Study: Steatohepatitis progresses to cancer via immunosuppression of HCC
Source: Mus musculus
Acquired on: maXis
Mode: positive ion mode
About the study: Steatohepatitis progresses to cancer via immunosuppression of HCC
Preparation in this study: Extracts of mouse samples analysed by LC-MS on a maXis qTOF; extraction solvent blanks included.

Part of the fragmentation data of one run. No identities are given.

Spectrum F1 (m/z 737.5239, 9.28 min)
245.2289 ... 0.281,
263.2387 ... 0.685,
335.1661 ... 0.670,
337.2750 ... 0.229,
377.2661 ... 0.537,
378.2730 ... 1.000,
379.2735 ... 0.708,
382.2457 ... 0.514,
383.2487 ... 0.718,
383.7498 ... 0.342,
384.2462 ... 0.308,
409.2032 ... 0.443,
411.2038 ... 0.240,
559.3873 ... 0.438,
560.3843 ... 0.599,
560.8851 ... 0.403,
561.3835 ... 0.281,
734.5112 ... 0.239

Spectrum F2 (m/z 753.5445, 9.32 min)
131.0010 ... 0.199,
222.1289 ... 0.279,
263.2358 ... 0.180,
319.1945 ... 0.172,
337.2081 ... 0.333,
374.2615 ... 0.596,
374.7614 ... 0.322,
377.2629 ... 0.178,
399.2285 ... 0.172,
399.2700 ... 1.000,
399.7690 ... 0.737,
401.2673 ... 0.236,
551.3941 ... 0.284,
576.4083 ... 0.797,
576.9074 ... 0.522,
577.4067 ... 0.239,
733.5076 ... 0.211,
751.5263 ... 0.163

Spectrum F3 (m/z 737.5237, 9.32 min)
245.2268 ... 0.149,
263.2392 ... 0.409,
335.1725 ... 0.257,
337.2727 ... 0.189,
377.2673 ... 0.566,
378.2701 ... 1.000,
379.2714 ... 0.601,
380.2703 ... 0.179,
382.2458 ... 0.358,
383.2449 ... 0.268,
383.7464 ... 0.242,
409.2008 ... 0.234,
559.8922 ... 0.148,
560.3867 ... 0.233,
560.8821 ... 0.209,
561.3923 ... 0.180,
734.5150 ... 0.231,
735.4999 ... 0.135

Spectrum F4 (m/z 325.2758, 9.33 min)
83.0814 ... 0.116,
111.0787 ... 0.099,
133.0995 ... 0.099,
135.1174 ... 0.099,
139.1109 ... 0.094,
169.1261 ... 0.133,
187.1457 ... 0.090,
207.2067 ... 0.107,
251.0636 ... 0.090,
259.2063 ... 0.318,
277.2245 ... 0.137,
290.1866 ... 0.137,
307.2587 ... 0.202,
308.2705 ... 0.129,
309.3369 ... 0.137,
314.2947 ... 0.129,
323.2623 ... 0.283,
325.2747 ... 1.000

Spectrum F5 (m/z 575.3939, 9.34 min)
120.9653 ... 0.121,
164.0078 ... 0.198,
173.1279 ... 0.094,
222.1304 ... 0.197,
325.2841 ... 0.131,
337.2094 ... 0.137,
355.2162 ... 0.104,
369.2076 ... 0.091,
374.7672 ... 0.112,
399.2594 ... 0.208,
399.7744 ... 0.168,
400.2766 ... 0.104,
487.3796 ... 0.092,
555.4149 ... 0.102,
557.3735 ... 0.108,
573.3745 ... 0.958,
573.4635 ... 0.135,
575.3931 ... 1.000

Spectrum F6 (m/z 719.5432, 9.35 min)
337.2067 ... 0.043,
365.2677 ... 0.259,
366.2714 ... 0.043,
368.2588 ... 0.091,
374.2575 ... 0.061,
374.7627 ... 0.051,
377.2675 ... 1.000,
378.2708 ... 0.218,
539.8959 ... 0.042,
545.3979 ... 0.090,
545.8929 ... 0.046

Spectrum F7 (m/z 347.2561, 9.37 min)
166.1812 ... 0.040,
235.2369 ... 0.025,
242.1922 ... 0.028,
251.1164 ... 0.029,
251.2449 ... 0.029,
253.2415 ... 0.059,
276.9373 ... 0.026,
302.2509 ... 0.023,
312.9176 ... 0.040,
318.1892 ... 0.029,
319.2074 ... 0.028,
321.1961 ... 0.029,
323.2887 ... 0.026,
327.2742 ... 0.042,
338.7190 ... 0.028,
345.1625 ... 0.026,
345.2418 ... 0.123,
347.2576 ... 1.000

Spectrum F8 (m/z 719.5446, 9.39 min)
184.0725 ... 0.056,
337.2032 ... 0.049,
365.2657 ... 0.300,
368.2580 ... 0.154,
374.2597 ... 0.111,
377.2676 ... 1.000,
378.2666 ... 0.175,
379.2791 ... 0.050,
545.3953 ... 0.066,
545.8870 ... 0.045,
717.4830 ... 0.048

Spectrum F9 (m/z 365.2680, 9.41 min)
79.0513 ... 0.039,
122.1049 ... 0.038,
130.9977 ... 0.048,
135.1186 ... 0.109,
150.1241 ... 0.041,
206.1298 ... 0.039,
222.1206 ... 0.049,
246.2274 ... 0.034,
249.0517 ... 0.037,
317.2443 ... 0.052,
325.2042 ... 0.109,
326.2764 ... 0.039,
337.1999 ... 0.079,
363.2537 ... 0.085,
363.2923 ... 0.122,
363.3766 ... 0.055,
363.7676 ... 0.038,
365.2692 ... 1.000

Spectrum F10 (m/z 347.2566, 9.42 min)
82.9814 ... 0.017,
99.0796 ... 0.020,
112.9921 ... 0.022,
122.1023 ... 0.023,
123.1206 ... 0.023,
127.1396 ... 0.017,
155.9148 ... 0.027,
161.1319 ... 0.041,
177.1591 ... 0.014,
243.1440 ... 0.029,
255.0637 ... 0.024,
260.3147 ... 0.017,
288.0921 ... 0.018,
301.1676 ... 0.016,
317.1798 ... 0.012,
345.2349 ... 0.105,
345.2704 ... 0.018,
347.2566 ... 1.000

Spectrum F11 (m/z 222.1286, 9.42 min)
79.0535 ... 0.076,
91.0544 ... 0.091,
95.0813 ... 0.064,
105.0650 ... 0.061,
123.0555 ... 0.099,
131.0004 ... 0.070,
141.0678 ... 0.064,
147.0765 ... 0.056,
149.0155 ... 0.167,
152.0200 ... 0.085,
156.0791 ... 0.085,
159.0134 ... 0.073,
167.0171 ... 0.056,
189.1248 ... 0.061,
201.1568 ... 0.076,
203.0631 ... 0.088,
207.0928 ... 0.067,
222.1294 ... 1.000

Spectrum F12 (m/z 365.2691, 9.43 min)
91.0592 ... 0.054,
97.0992 ... 0.066,
129.9872 ... 0.058,
135.1124 ... 0.068,
149.0118 ... 0.054,
152.9942 ... 0.062,
187.1454 ... 0.054,
221.2214 ... 0.064,
222.1271 ... 0.095,
240.1343 ... 0.058,
326.1278 ... 0.058,
326.1871 ... 0.062,
355.2108 ... 0.093,
362.7641 ... 0.130,
363.2520 ... 0.267,
363.2852 ... 0.269,
363.3724 ... 0.335,
365.2685 ... 1.000

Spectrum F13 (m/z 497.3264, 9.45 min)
98.9825 ... 0.387,
111.1204 ... 0.094,
125.1303 ... 0.067,
142.9543 ... 0.053,
143.0915 ... 0.058,
155.0100 ... 1.000,
156.0127 ... 0.078,
173.0216 ... 0.333,
229.0494 ... 0.477,
240.1184 ... 0.049,
277.2219 ... 0.078,
379.3080 ... 0.057,
423.2895 ... 0.200,
427.2781 ... 0.114,
494.3441 ... 0.055,
494.3835 ... 0.082,
495.3287 ... 0.076,
497.3254 ... 0.665

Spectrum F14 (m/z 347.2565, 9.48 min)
81.0676 ... 0.033,
83.0821 ... 0.029,
85.1003 ... 0.030,
109.1000 ... 0.028,
112.0280 ... 0.201,
121.0357 ... 0.025,
131.0027 ... 0.021,
149.0118 ... 0.075,
223.0486 ... 0.070,
231.1419 ... 0.037,
239.2407 ... 0.088,
313.2080 ... 0.072,
313.2733 ... 0.148,
314.2081 ... 0.022,
331.2160 ... 0.077,
331.2837 ... 0.095,
345.2409 ... 0.045,
347.2572 ... 1.000

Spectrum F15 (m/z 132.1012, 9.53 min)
86.0948 ... 0.955,
87.0987 ... 0.038,
92.8993 ... 0.047,
132.1010 ... 1.000

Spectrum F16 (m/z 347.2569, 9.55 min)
81.0700 ... 0.008,
95.0841 ... 0.006,
112.0262 ... 0.030,
149.0122 ... 0.011,
223.0523 ... 0.009,
231.1151 ... 0.006,
231.1445 ... 0.024,
239.2386 ... 0.023,
295.1912 ... 0.010,
307.2718 ... 0.007,
313.2072 ... 0.016,
313.2760 ... 0.045,
314.2144 ... 0.006,
314.2759 ... 0.006,
331.2184 ... 0.033,
331.2850 ... 0.025,
345.2368 ... 0.012,
347.2565 ... 1.000

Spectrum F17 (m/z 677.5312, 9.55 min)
112.0277 ... 0.043,
231.1445 ... 0.135,
313.2052 ... 0.042,
331.2157 ... 0.057,
347.2570 ... 1.000,
348.2602 ... 0.257,
350.2594 ... 0.333,
350.7610 ... 0.144,
353.2675 ... 0.318,
515.3974 ... 0.250,
515.9018 ... 0.173,
516.4032 ... 0.057,
675.4843 ... 0.042

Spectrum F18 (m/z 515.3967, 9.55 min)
112.0275 ... 0.124,
131.0023 ... 0.051,
142.0264 ... 0.136,
223.0500 ... 0.091,
231.1429 ... 0.147,
295.1982 ... 0.040,
307.2635 ... 0.092,
313.2066 ... 0.098,
331.2181 ... 0.169,
338.2475 ... 0.079,
350.2583 ... 1.000,
350.7605 ... 0.458,
351.2609 ... 0.090,
370.7726 ... 0.044,
387.2451 ... 0.055,
513.3540 ... 0.158

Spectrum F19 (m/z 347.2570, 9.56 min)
112.0275 ... 0.011,
131.0012 ... 0.005,
149.0137 ... 0.007,
231.1427 ... 0.016,
239.2400 ... 0.019,
307.2715 ... 0.006,
313.2042 ... 0.011,
313.2755 ... 0.022,
331.2181 ... 0.020,
331.2833 ... 0.016,
345.2399 ... 0.024,
347.2566 ... 1.000

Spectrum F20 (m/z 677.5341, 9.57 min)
231.1441 ... 0.062,
347.2567 ... 1.000,
348.2603 ... 0.232,
350.2597 ... 0.156,
350.7614 ... 0.062,
353.2678 ... 0.171,
515.3986 ... 0.168,
515.9003 ... 0.082

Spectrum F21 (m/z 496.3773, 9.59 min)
85.0989 ... 0.074,
98.9833 ... 0.103,
142.0279 ... 0.066,
155.0105 ... 0.214,
173.0226 ... 0.046,
175.1524 ... 0.057,
308.1175 ... 0.052,
322.3459 ... 0.296,
323.3560 ... 0.100,
340.3598 ... 0.139,
397.2884 ... 0.048,
435.3263 ... 0.067,
453.3394 ... 0.371,
476.3614 ... 0.084,
478.3640 ... 0.249,
494.3600 ... 0.868,
494.4289 ... 0.062,
496.3776 ... 1.000

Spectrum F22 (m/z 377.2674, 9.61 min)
130.9989 ... 0.043,
149.0154 ... 0.034,
203.1443 ... 0.032,
208.9971 ... 0.029,
210.1225 ... 0.030,
257.1827 ... 0.031,
311.1904 ... 0.094,
321.2367 ... 0.031,
329.1995 ... 0.105,
331.2109 ... 0.027,
350.2609 ... 0.032,
358.7557 ... 0.027,
359.2503 ... 0.052,
363.2220 ... 0.037,
375.2162 ... 0.030,
375.2644 ... 0.276,
375.3012 ... 0.030,
377.2675 ... 1.000

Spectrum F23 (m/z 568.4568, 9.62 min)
123.1161 ... 0.090,
311.2947 ... 0.104,
312.3007 ... 0.036,
313.2728 ... 0.019,
368.3531 ... 0.434,
369.3570 ... 0.110,
395.3702 ... 0.018,
568.4589 ... 1.000

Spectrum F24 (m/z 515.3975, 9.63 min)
142.0256 ... 0.117,
223.0476 ... 0.084,
231.1436 ... 0.140,
295.1957 ... 0.094,
307.2629 ... 0.045,
313.2060 ... 0.196,
314.2103 ... 0.040,
331.2169 ... 0.202,
350.2585 ... 1.000,
350.7607 ... 0.374,
351.2621 ... 0.067,
369.2337 ... 0.044,
387.2408 ... 0.096,
513.3595 ... 0.085,
515.3987 ... 0.193

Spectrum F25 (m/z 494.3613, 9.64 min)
98.9841 ... 0.045,
155.0090 ... 0.072,
198.0558 ... 0.032,
322.3504 ... 0.520,
323.3507 ... 0.155,
340.3605 ... 0.038,
350.2586 ... 0.034,
420.3194 ... 0.043,
451.3197 ... 0.050,
453.3318 ... 0.098,
454.3385 ... 0.051,
473.3659 ... 0.052,
475.3730 ... 0.034,
476.3549 ... 0.037,
477.3490 ... 0.041,
478.3571 ... 0.044,
491.3560 ... 0.072,
494.3617 ... 1.000

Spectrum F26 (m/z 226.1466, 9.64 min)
95.0844 ... 0.195,
109.0990 ... 0.056,
112.9949 ... 0.142,
116.9831 ... 0.064,
123.1163 ... 0.062,
131.0014 ... 0.800,
132.1051 ... 0.056,
149.0109 ... 0.393,
167.0217 ... 0.077,
167.0950 ... 0.071,
185.0386 ... 0.073,
186.1231 ... 0.062,
194.1283 ... 0.227,
203.1317 ... 0.693,
205.1294 ... 0.058,
212.1367 ... 1.000,
213.1341 ... 0.054,
215.1462 ... 0.064

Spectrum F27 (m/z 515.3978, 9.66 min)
112.0269 ... 0.078,
131.0021 ... 0.073,
142.0257 ... 0.052,
223.0499 ... 0.051,
231.1446 ... 0.208,
295.1953 ... 0.053,
313.2067 ... 0.170,
331.2169 ... 0.165,
350.2590 ... 1.000,
350.7619 ... 0.451,
351.2625 ... 0.075,
387.2419 ... 0.138,
405.2520 ... 0.043,
513.3558 ... 0.077,
515.3976 ... 0.245

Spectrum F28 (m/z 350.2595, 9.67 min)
81.0689 ... 0.038,
112.0275 ... 0.048,
131.0005 ... 0.042,
149.0129 ... 0.032,
223.0499 ... 0.038,
231.1465 ... 0.037,
239.2399 ... 0.227,
240.2391 ... 0.030,
295.1945 ... 0.064,
313.2056 ... 0.095,
313.2748 ... 0.386,
314.2132 ... 0.036,
314.2798 ... 0.092,
331.2157 ... 0.117,
331.2851 ... 0.218,
332.2900 ... 0.025,
348.2595 ... 0.108,
350.2595 ... 1.000

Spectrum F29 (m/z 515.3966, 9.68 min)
112.0269 ... 0.075,
131.0013 ... 0.059,
223.0498 ... 0.089,
231.1450 ... 0.153,
295.1955 ... 0.070,
313.2027 ... 0.103,
331.2160 ... 0.186,
350.2597 ... 1.000,
350.7610 ... 0.408,
351.2612 ... 0.057,
387.2424 ... 0.088,
388.2478 ... 0.042,
405.2520 ... 0.042,
513.3535 ... 0.068,
515.3987 ... 0.226

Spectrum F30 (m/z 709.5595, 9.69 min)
353.2673 ... 1.000,
354.2715 ... 0.203,
363.2680 ... 0.040,
377.2670 ... 0.068,
379.2827 ... 0.888,
380.2866 ... 0.217

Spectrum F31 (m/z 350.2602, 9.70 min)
95.0863 ... 0.073,
109.0998 ... 0.048,
112.0284 ... 0.093,
121.0319 ... 0.051,
131.0032 ... 0.074,
149.0113 ... 0.079,
223.0506 ... 0.155,
231.1455 ... 0.064,
239.2392 ... 0.310,
240.2425 ... 0.065,
295.1946 ... 0.104,
313.2047 ... 0.190,
313.2722 ... 0.397,
314.2796 ... 0.108,
331.2175 ... 0.193,
331.2875 ... 0.250,
332.2917 ... 0.069,
350.2597 ... 1.000

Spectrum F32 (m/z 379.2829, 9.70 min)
112.0258 ... 0.007,
214.8754 ... 0.007,
237.1627 ... 0.008,
314.2768 ... 0.012,
321.2190 ... 0.007,
334.7253 ... 0.006,
339.2212 ... 0.008,
350.2496 ... 0.012,
350.7475 ... 0.006,
358.2524 ... 0.010,
359.2479 ... 0.029,
359.7550 ... 0.020,
361.2451 ... 0.007,
376.7752 ... 0.009,
377.2081 ... 0.014,
377.2690 ... 0.107,
377.3813 ... 0.006,
379.2829 ... 1.000

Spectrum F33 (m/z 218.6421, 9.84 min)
95.0831 ... 0.120,
97.1030 ... 0.137,
98.9725 ... 0.095,
107.0734 ... 0.051,
116.9881 ... 0.051,
119.0906 ... 0.059,
130.9997 ... 0.335,
148.9831 ... 0.067,
149.0119 ... 0.217,
167.0227 ... 0.129,
177.0870 ... 0.049,
181.1607 ... 0.049,
207.1347 ... 1.000,
207.1731 ... 0.049,
208.1464 ... 0.072,
216.1352 ... 0.063,
216.2547 ... 0.074,
217.1021 ... 0.181

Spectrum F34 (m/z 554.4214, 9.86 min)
131.0015 ... 0.042,
207.1326 ... 0.050,
244.1525 ... 0.138,
321.2097 ... 0.050,
339.2234 ... 0.162,
357.2303 ... 0.042,
376.2756 ... 1.000,
376.7769 ... 0.290,
377.2778 ... 0.091,
554.4212 ... 0.230

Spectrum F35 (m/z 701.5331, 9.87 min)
345.2415 ... 1.000,
346.2457 ... 0.243,
349.2719 ... 0.170

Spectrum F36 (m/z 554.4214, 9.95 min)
244.1526 ... 0.111,
321.2098 ... 0.042,
339.2224 ... 0.161,
376.2750 ... 1.000,
376.7780 ... 0.455,
377.2778 ... 0.102,
554.4211 ... 0.259

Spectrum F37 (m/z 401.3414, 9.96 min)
81.0682 ... 0.089,
97.0664 ... 0.190,
109.0630 ... 0.163,
110.0667 ... 0.087,
121.0630 ... 0.074,
147.1182 ... 0.101,
151.1077 ... 0.055,
171.1385 ... 0.186,
251.1286 ... 0.057,
259.2003 ... 0.085,
305.2526 ... 0.063,
315.3027 ... 0.061,
355.1929 ... 0.061,
378.2696 ... 0.065,
381.3136 ... 0.065,
383.3239 ... 0.135,
399.3116 ... 0.057,
401.3427 ... 1.000

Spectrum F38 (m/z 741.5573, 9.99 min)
265.2560 ... 0.211,
339.2921 ... 0.127,
355.1947 ... 0.140,
357.2975 ... 0.147,
379.2824 ... 0.576,
380.2861 ... 1.000,
381.2881 ... 0.737,
382.2886 ... 0.243,
385.2614 ... 0.349,
385.7629 ... 0.157,
386.2609 ... 0.201,
411.2191 ... 0.119,
413.2199 ... 0.279,
561.9125 ... 0.119,
562.4087 ... 0.156,
563.4084 ... 0.331,
563.9102 ... 0.257,
564.4082 ... 0.214

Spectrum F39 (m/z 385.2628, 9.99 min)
81.0683 ... 0.321,
121.1038 ... 0.454,
123.1136 ... 0.293,
178.9804 ... 0.149,
245.0322 ... 0.377,
265.2520 ... 1.000,
273.0666 ... 0.181,
274.2648 ... 0.185,
291.2669 ... 0.217,
319.2800 ... 0.149,
335.1686 ... 0.289,
339.2860 ... 0.253,
340.2845 ... 0.209,
354.1914 ... 0.293,
355.2007 ... 0.478,
357.2960 ... 0.201,
365.3076 ... 0.213,
367.3437 ... 0.153

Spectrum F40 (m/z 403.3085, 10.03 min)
171.1380 ... 1.000,
172.1419 ... 0.139,
265.2538 ... 0.053,
384.2917 ... 0.043,
385.2642 ... 0.053,
401.3406 ... 0.044

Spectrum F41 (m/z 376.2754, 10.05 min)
81.0676 ... 0.092,
83.0829 ... 0.103,
95.0836 ... 0.072,
112.0300 ... 0.068,
121.1051 ... 0.066,
131.0022 ... 0.118,
132.0078 ... 0.105,
223.0539 ... 0.156,
247.2462 ... 0.110,
265.2535 ... 0.208,
311.2443 ... 0.070,
321.2059 ... 0.149,
339.2240 ... 0.575,
339.2940 ... 0.087,
340.2899 ... 0.088,
357.2229 ... 0.116,
357.3013 ... 0.151,
376.2785 ... 1.000

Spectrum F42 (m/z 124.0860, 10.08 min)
86.1030 ... 0.024,
96.0397 ... 0.052,
114.9679 ... 0.085,
115.9643 ... 0.036,
124.0858 ... 1.000

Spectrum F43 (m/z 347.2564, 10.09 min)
79.0521 ... 0.030,
126.0852 ... 0.023,
150.0864 ... 0.023,
175.0730 ... 0.026,
198.0868 ... 0.022,
209.0858 ... 0.024,
223.0424 ... 0.024,
234.1556 ... 0.021,
253.2321 ... 0.030,
291.1479 ... 0.027,
304.1292 ... 0.027,
305.1318 ... 0.028,
318.0741 ... 0.031,
337.7188 ... 0.025,
345.2411 ... 0.491,
347.2576 ... 1.000

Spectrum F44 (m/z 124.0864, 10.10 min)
115.9650 ... 0.098,
124.0854 ... 1.000

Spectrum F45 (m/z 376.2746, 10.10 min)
112.0273 ... 0.119,
137.1312 ... 0.111,
149.0104 ... 0.274,
167.8490 ... 0.133,
175.1503 ... 0.133,
214.1324 ... 0.119,
225.0493 ... 0.111,
244.1520 ... 0.193,
247.2423 ... 0.126,
265.2493 ... 0.237,
315.2355 ... 0.115,
321.2117 ... 0.144,
333.0733 ... 0.107,
335.1714 ... 0.115,
339.2209 ... 0.300,
340.2917 ... 0.159,
365.2847 ... 0.111,
376.2755 ... 1.000

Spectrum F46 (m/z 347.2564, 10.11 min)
345.2401 ... 0.537,
347.2569 ... 1.000

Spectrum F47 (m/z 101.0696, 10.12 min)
88.0225 ... 0.130,
98.0064 ... 0.118,
101.0694 ... 1.000

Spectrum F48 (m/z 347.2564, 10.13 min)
345.2415 ... 0.296,
347.2572 ... 1.000

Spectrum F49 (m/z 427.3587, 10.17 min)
81.0678 ... 0.099,
97.0974 ... 0.128,
107.0862 ... 0.084,
165.0917 ... 1.000,
179.1050 ... 0.096,
201.1667 ... 0.089,
205.1212 ... 0.130,
231.1043 ... 0.101,
231.1444 ... 0.096,
270.3316 ... 0.108,
289.2088 ... 0.157,
345.2811 ... 0.099,
369.3471 ... 0.092,
380.4043 ... 0.094,
409.3213 ... 0.089,
425.2417 ... 0.161,
425.2927 ... 0.879,
427.3589 ... 0.879

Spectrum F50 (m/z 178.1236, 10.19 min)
101.0926 ... 0.055,
119.0504 ... 0.179,
153.9381 ... 0.086,
155.9731 ... 0.058,
178.1237 ... 1.000

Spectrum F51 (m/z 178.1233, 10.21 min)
91.0528 ... 0.119,
108.0789 ... 0.072,
113.1330 ... 0.082,
119.0471 ... 0.140,
135.1036 ... 0.068,
153.9369 ... 0.068,
178.1242 ... 1.000

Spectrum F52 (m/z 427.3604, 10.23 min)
101.0661 ... 0.135,
109.1001 ... 0.244,
123.0455 ... 0.148,
165.0915 ... 1.000,
188.0825 ... 0.130,
189.1644 ... 0.178,
203.0190 ... 0.117,
216.1216 ... 0.230,
249.2559 ... 0.130,
253.1236 ... 0.113,
300.2742 ... 0.174,
329.2435 ... 0.122,
345.2336 ... 0.187,
346.2216 ... 0.117,
388.3705 ... 0.122,
399.3262 ... 0.213,
425.2092 ... 0.113,
425.2902 ... 0.356

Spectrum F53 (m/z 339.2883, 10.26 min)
95.0865 ... 0.055,
97.1025 ... 0.046,
167.0285 ... 0.049,
194.1161 ... 0.046,
199.1316 ... 0.046,
204.1383 ... 0.063,
216.1867 ... 0.081,
245.2229 ... 0.060,
265.2352 ... 0.058,
270.1753 ... 0.062,
279.2363 ... 0.067,
293.1893 ... 0.056,
295.2084 ... 0.046,
303.3184 ... 0.063,
325.2682 ... 0.101,
326.8832 ... 0.055,
337.2668 ... 0.141,
339.2905 ... 1.000

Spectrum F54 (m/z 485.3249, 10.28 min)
86.0948 ... 0.031,
111.1095 ... 0.030,
136.0860 ... 0.036,
138.0684 ... 0.042,
145.0695 ... 0.036,
152.0483 ... 0.030,
163.1460 ... 0.036,
233.1266 ... 0.044,
262.1570 ... 0.038,
290.1866 ... 0.031,
313.2669 ... 0.047,
336.3448 ... 0.037,
405.1659 ... 0.031,
465.3446 ... 0.042,
483.2292 ... 0.035,
483.3354 ... 0.032,
483.3812 ... 0.270,
485.3270 ... 1.000

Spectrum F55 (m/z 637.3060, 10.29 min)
119.0841 ... 0.026,
147.1174 ... 0.092,
163.0142 ... 0.023,
164.1228 ... 0.025,
239.0494 ... 0.024,
260.9940 ... 0.023,
337.0255 ... 0.271,
393.0873 ... 0.155,
525.1821 ... 0.179,
526.1832 ... 0.079,
581.2420 ... 0.560,
582.2478 ... 0.195,
584.2521 ... 0.028,
634.4417 ... 0.043,
635.4083 ... 0.064,
635.4583 ... 0.035,
637.3093 ... 1.000

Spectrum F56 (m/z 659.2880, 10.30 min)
263.1627 ... 0.021,
278.2229 ... 0.020,
339.2890 ... 0.145,
340.2932 ... 0.069,
342.2949 ... 0.027,
347.2465 ... 0.033,
363.2237 ... 0.020,
379.2535 ... 0.028,
639.3149 ... 0.034,
639.4629 ... 0.067,
641.4739 ... 0.033,
655.4492 ... 0.018,
655.4840 ... 0.030,
656.4151 ... 0.026,
656.4608 ... 0.081,
657.3678 ... 0.021,
657.4684 ... 0.379,
659.2898 ... 1.000

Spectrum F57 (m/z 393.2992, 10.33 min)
114.1312 ... 0.023,
130.9971 ... 0.020,
139.9926 ... 0.021,
146.9576 ... 0.020,
163.1098 ... 0.024,
169.0526 ... 0.027,
185.0105 ... 0.037,
187.0267 ... 0.026,
209.0871 ... 0.027,
313.1667 ... 0.035,
331.1805 ... 0.044,
346.1956 ... 0.031,
349.1894 ... 0.042,
353.2944 ... 0.026,
367.1886 ... 0.055,
372.2054 ... 0.047,
391.2846 ... 0.132,
393.2991 ... 1.000

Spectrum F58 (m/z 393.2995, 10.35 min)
141.0189 ... 0.008,
145.1032 ... 0.010,
174.9880 ... 0.011,
187.0233 ... 0.014,
221.2381 ... 0.011,
281.1181 ... 0.013,
313.1696 ... 0.013,
331.1765 ... 0.017,
344.2501 ... 0.009,
349.1901 ... 0.018,
350.1830 ... 0.011,
367.1959 ... 0.027,
370.6647 ... 0.008,
372.1958 ... 0.010,
377.2873 ... 0.010,
391.2787 ... 0.064,
391.3538 ... 0.012,
393.2987 ... 1.000

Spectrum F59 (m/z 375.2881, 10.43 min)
95.0505 ... 0.022,
137.0985 ... 0.025,
153.1318 ... 0.026,
170.1096 ... 0.021,
195.1211 ... 0.021,
263.2352 ... 0.025,
264.2455 ... 0.036,
265.2483 ... 0.032,
281.2842 ... 0.025,
295.1632 ... 0.027,
304.2576 ... 0.023,
305.2032 ... 0.035,
313.2196 ... 0.027,
339.2949 ... 0.035,
357.2820 ... 0.044,
358.2878 ... 0.038,
373.2738 ... 0.130,
375.2873 ... 1.000

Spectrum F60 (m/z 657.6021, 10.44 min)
135.1164 ... 0.046,
247.2425 ... 0.157,
265.2518 ... 0.199,
311.2959 ... 1.000,
312.2992 ... 0.179,
329.3068 ... 0.065,
655.4545 ... 0.084
